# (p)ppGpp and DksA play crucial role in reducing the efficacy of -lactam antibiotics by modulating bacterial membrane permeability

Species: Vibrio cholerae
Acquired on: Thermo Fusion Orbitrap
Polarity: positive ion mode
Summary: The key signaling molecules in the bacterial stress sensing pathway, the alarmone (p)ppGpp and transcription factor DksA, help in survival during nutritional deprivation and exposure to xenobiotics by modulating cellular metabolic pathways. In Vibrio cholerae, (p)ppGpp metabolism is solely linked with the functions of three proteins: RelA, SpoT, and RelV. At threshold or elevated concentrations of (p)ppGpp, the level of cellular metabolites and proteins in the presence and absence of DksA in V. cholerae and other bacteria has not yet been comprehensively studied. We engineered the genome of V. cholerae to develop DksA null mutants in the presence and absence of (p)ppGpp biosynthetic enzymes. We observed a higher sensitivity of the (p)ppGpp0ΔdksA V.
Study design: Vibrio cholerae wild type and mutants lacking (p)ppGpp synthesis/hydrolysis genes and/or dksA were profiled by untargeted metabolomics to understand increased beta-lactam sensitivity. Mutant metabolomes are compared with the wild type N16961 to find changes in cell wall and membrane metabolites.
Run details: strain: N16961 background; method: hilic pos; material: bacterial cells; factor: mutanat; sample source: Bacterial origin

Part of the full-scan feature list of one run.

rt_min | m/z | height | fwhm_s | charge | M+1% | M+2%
1.58 | 437.6423 | 1.2e4 | 12 | - | - | -
1.58 | 602.4705 | 1.0e4 | 11 | - | - | -
1.58 | 347.7357 | 9.3e3 | 12 | - | - | -
1.58 | 277.2650 | 9.1e3 | 51 | - | - | -
1.58 | 721.5065 | 9.0e3 | 12 | - | - | -
1.58 | 439.6398 | 8.6e3 | 9 | - | - | -
1.58 | 295.2130 | 7.9e3 | 9 | - | - | -
1.58 | 632.4211 | 7.9e3 | 12 | - | - | -
1.58 | 908.3835 | 7.8e3 | 9 | - | - | -
1.58 | 571.5309 | 7.7e3 | 11 | - | - | -
1.58 | 430.2437 | 6.9e3 | 34 | - | - | -
1.58 | 587.5047 | 6.7e3 | 9 | - | - | -
1.58 | 645.4638 | 6.4e3 | 9 | - | - | -
1.58 | 564.4805 | 5.8e3 | 11 | - | - | -
1.58 | 116.0165 | 5.7e3 | 28 | - | - | -
1.58 | 678.4005 | 5.7e3 | 9 | - | - | -
1.58 | 100.1122 | 5.7e3 | 14 | - | - | -
1.58 | 349.7334 | 5.4e3 | 11 | - | - | -
1.61 | 262.7581 | 5.5e4 | 18 | - | - | -
1.61 | 260.7609 | 5.3e4 | 18 | - | - | -
1.61 | 334.6935 | 4.0e4 | 18 | - | - | -
1.61 | 338.6881 | 3.7e4 | 18 | - | - | -
1.61 | 394.6493 | 3.5e4 | 18 | - | - | -
1.61 | 486.5532 | 2.9e4 | 16 | - | - | -
1.61 | 468.5818 | 2.8e4 | 16 | - | - | -
1.61 | 484.5559 | 2.5e4 | 14 | - | - | -
1.61 | 264.7555 | 2.5e4 | 18 | - | - | -
1.61 | 244.7869 | 2.3e4 | 18 | - | - | -
1.61 | 322.7140 | 2.1e4 | 18 | - | - | -
1.61 | 287.7799 | 1.8e4 | 14 | - | - | -
1.61 | 392.6520 | 1.7e4 | 16 | - | - | -
1.61 | 363.7097 | 1.7e4 | 14 | - | - | -
1.61 | 340.6855 | 1.6e4 | 14 | - | - | -
1.61 | 790.4710 | 1.4e4 | 7 | - | - | -
1.61 | 769.5415 | 1.3e4 | 18 | - | - | -
1.61 | 289.1412 | 1.3e4 | 20 | - | - | -
1.61 | 618.4443 | 1.2e4 | 14 | - | - | -
1.61 | 482.5586 | 1.1e4 | 12 | - | - | -
1.61 | 345.7385 | 8.9e3 | 11 | - | - | -
1.61 | 495.6009 | 8.5e3 | 12 | - | - | -
1.61 | 271.8059 | 8.3e3 | 11 | - | - | -
1.61 | 354.2258 | 7.8e3 | 23 | - | - | -
1.61 | 417.2172 | 7.2e3 | 12 | - | - | -
1.61 | 247.2269 | 7.1e3 | 14 | - | - | -
1.61 | 534.2913 | 7.0e3 | 46 | - | - | -
1.61 | 116.0529 | 6.7e3 | 25 | - | - | -
1.61 | 413.2172 | 6.4e3 | 16 | - | - | -
1.61 | 376.6782 | 6.4e3 | 11 | - | - | -
1.61 | 284.8054 | 6.3e3 | 11 | - | - | -
1.61 | 368.2416 | 6.0e3 | 20 | - | - | -
1.61 | 905.4259 | 5.9e3 | 9 | - | - | -
1.61 | 283.2247 | 4.8e3 | 20 | - | - | -
1.64 | 880.5025 | 1.1e4 | 12 | - | - | -
1.64 | 864.5280 | 1.1e4 | 16 | - | - | -
1.64 | 248.7813 | 1.1e4 | 16 | - | - | -
1.64 | 901.4319 | 8.0e3 | 14 | - | - | -
1.64 | 505.1835 | 7.8e3 | 14 | - | - | -
1.64 | 885.4574 | 6.7e3 | 16 | - | - | -
1.64 | 115.0754 | 6.6e3 | 30 | - | - | -
1.64 | 564.3382 | 6.4e3 | 18 | - | - | -
1.64 | 931.3109 | 5.8e3 | 9 | - | - | -
1.64 | 112.0506 | 5.7e3 | 34 | - | - | -
1.64 | 929.3135 | 5.6e3 | 12 | - | - | -
1.64 | 252.1806 | 5.5e3 | 28 | - | - | -
1.64 | 184.1445 | 5.5e3 | 25 | - | - | -
1.67 | 817.7139 | 3.8e4 | 9 | - | - | -
1.67 | 819.7109 | 3.2e4 | 9 | - | - | -
1.67 | 356.3524 | 3.2e4 | 9 | - | - | -
1.67 | 815.7163 | 3.0e4 | 9 | - | - | -
1.67 | 838.6432 | 2.9e4 | 7 | - | - | -
1.67 | 358.3680 | 2.8e4 | 11 | - | - | -
1.67 | 840.6401 | 2.7e4 | 9 | - | - | -
1.67 | 836.6461 | 2.5e4 | 7 | - | - | -
1.67 | 821.7080 | 2.3e4 | 12 | - | - | -
1.67 | 861.5697 | 2.2e4 | 9 | - | - | -
1.67 | 859.5723 | 2.1e4 | 7 | - | - | -
1.67 | 96.9219 | 2.0e4 | 23 | - | - | -
1.67 | 297.0583 | 1.9e4 | 27 | - | - | -
1.67 | 843.5988 | 1.9e4 | 5 | - | - | -
1.67 | 845.5957 | 1.8e4 | 5 | - | - | -
1.67 | 799.7431 | 1.8e4 | 7 | - | - | -
1.67 | 824.6665 | 1.7e4 | 7 | - | - | -
1.67 | 842.6377 | 1.6e4 | 9 | - | - | -
1.67 | 857.5754 | 1.5e4 | 7 | - | - | -
1.67 | 822.6694 | 1.4e4 | 7 | - | - | -
1.67 | 841.6015 | 1.4e4 | 5 | - | - | -
1.67 | 159.1128 | 1.4e4 | 23 | - | - | -
1.67 | 371.3157 | 1.4e4 | 28 | - | - | -
1.67 | 485.2577 | 1.1e4 | 25 | - | - | -
1.67 | 863.5670 | 1.0e4 | 14 | - | - | -
1.67 | 882.4989 | 1.0e4 | 12 | - | - | -
1.67 | 247.0940 | 9.1e3 | 23 | - | - | -
1.67 | 297.2400 | 9.1e3 | 21 | - | - | -
1.67 | 862.5307 | 7.7e3 | 12 | - | - | -
1.67 | 374.3630 | 7.7e3 | 11 | - | - | -
1.67 | 903.4292 | 7.6e3 | 9 | - | - | -
1.67 | 525.3536 | 7.2e3 | 7 | - | - | -
1.67 | 436.2542 | 7.2e3 | 27 | - | - | -
1.67 | 906.3869 | 6.8e3 | 18 | - | - | -
1.67 | 293.1748 | 4.5e3 | 28 | - | - | -
